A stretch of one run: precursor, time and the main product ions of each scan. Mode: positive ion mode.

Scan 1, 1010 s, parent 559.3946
strong (>30%): 59.932
medium (5-30%): 59.023 60.972 159.016 381.274 393.133
weak (<5%): 133.090 525.340 543.401

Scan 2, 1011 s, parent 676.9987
strong (>30%): 184.069 426.798 468.873 510.920
medium (5-30%): 185.132 356.750 384.962 399.917 400.717 441.711 442.046 483.779 525.903 552.800 553.106 585.086
weak (<5%): 81.013 84.053 104.005 283.144 367.190 371.777 398.971 399.491 424.844 425.907 442.767 447.993 463.236 469.396 484.187 557.974 584.756 585.474 617.227 619.424

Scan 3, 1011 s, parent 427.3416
strong (>30%): 203.128
medium (5-30%): 57.039 71.071 121.122 139.085 185.149
weak (<5%): 81.036 97.123 111.128 149.039 157.129 167.063

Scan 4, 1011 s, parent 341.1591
strong (>30%): 72.992 91.009 99.028 285.226
medium (5-30%): 54.933 56.942 57.965 69.079 70.976 81.024 83.001 85.067 95.084 102.119 109.117 111.081 121.123 123.014 135.072 177.167 225.002 253.157 257.069 283.173 284.269 295.188 299.123 323.194 325.030
weak (<5%): 86.049 92.958 107.089 125.031 137.041 159.047 165.128

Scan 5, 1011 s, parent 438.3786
strong (>30%): 89.046 133.096 239.183 266.269 284.337
medium (5-30%): 56.961 71.066 83.051 85.073 87.038 88.106 151.008 177.177 202.162 217.025 364.320 420.309 421.258
weak (<5%): 62.053 82.061 97.001 107.085 123.150 143.102 161.003 228.093 246.258 271.174 281.128 291.752 315.268 331.168 338.317 362.183 379.758 403.152

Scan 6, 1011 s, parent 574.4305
strong (>30%): 74.021
medium (5-30%): 75.020 75.984 102.123 104.063 109.112 159.029 183.952 229.143 362.176 382.436 383.291 518.399
weak (<5%): 81.013 97.112 105.132 111.024 119.045 123.154 154.937 159.977 161.032 185.031 202.085 245.090 285.053 375.810 381.382 413.325 441.485 459.226 485.382 558.438

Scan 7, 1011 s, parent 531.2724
strong (>30%): 104.107 119.160 184.083 185.030 186.023
medium (5-30%): 86.102 105.120 106.056 133.022 470.272 471.380 472.347 475.216 513.400
weak (<5%): 59.994 81.016 117.070 235.204 258.048 259.031 347.324 348.295 419.092

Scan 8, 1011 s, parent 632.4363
strong (>30%): 90.082 132.110 184.181 632.440
medium (5-30%): 89.061 114.074 132.954 441.398 547.437 614.298
weak (<5%): 64.950 69.087 86.934 102.104 111.133 119.084 124.977 139.069 143.020 157.121 184.974 231.244 238.061 282.202 369.171 381.253 427.203 469.303 480.222 482.848 488.136 488.907 491.267 530.362 534.745 615.591

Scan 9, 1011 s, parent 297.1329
strong (>30%): 57.001 68.970 81.112 133.058 227.087
medium (5-30%): 54.991 66.922 70.992 73.027 75.095 90.976 93.103 97.092 99.070 107.128 109.091 111.035 121.074 123.093 135.078 139.064 149.030 152.988 180.987 185.087 199.112 201.018 209.036 225.027 226.072 229.022 237.236 241.103 279.310 280.987 283.058

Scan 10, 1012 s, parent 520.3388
strong (>30%): 159.098 160.064 161.077 382.344 383.304 384.319
medium (5-30%): 162.048 184.038 185.035 266.256 381.333
weak (<5%): 56.984 105.121 117.022 265.203 267.293 268.289 444.336 503.394

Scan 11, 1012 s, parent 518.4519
strong (>30%): 381.096 381.725
medium (5-30%): 266.080 441.353
weak (<5%): 58.930 81.957 248.263

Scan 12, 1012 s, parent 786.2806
strong (>30%): 184.008 308.242
medium (5-30%): 81.050 86.073 97.100 109.125 123.087 182.122 290.180
weak (<5%): 112.020 121.096 126.139 134.985 140.022 171.054 184.942 194.223 206.059 226.186 234.093 264.157 265.262 280.088 312.351 487.210 643.220

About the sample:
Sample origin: Homo sapiens
Mass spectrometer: Orbitrap Eclipse
Preparation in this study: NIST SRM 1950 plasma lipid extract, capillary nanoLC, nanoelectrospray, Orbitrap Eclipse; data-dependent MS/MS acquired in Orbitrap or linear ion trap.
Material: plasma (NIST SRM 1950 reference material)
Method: MS/MS in quadrupole linear ion trap
Project: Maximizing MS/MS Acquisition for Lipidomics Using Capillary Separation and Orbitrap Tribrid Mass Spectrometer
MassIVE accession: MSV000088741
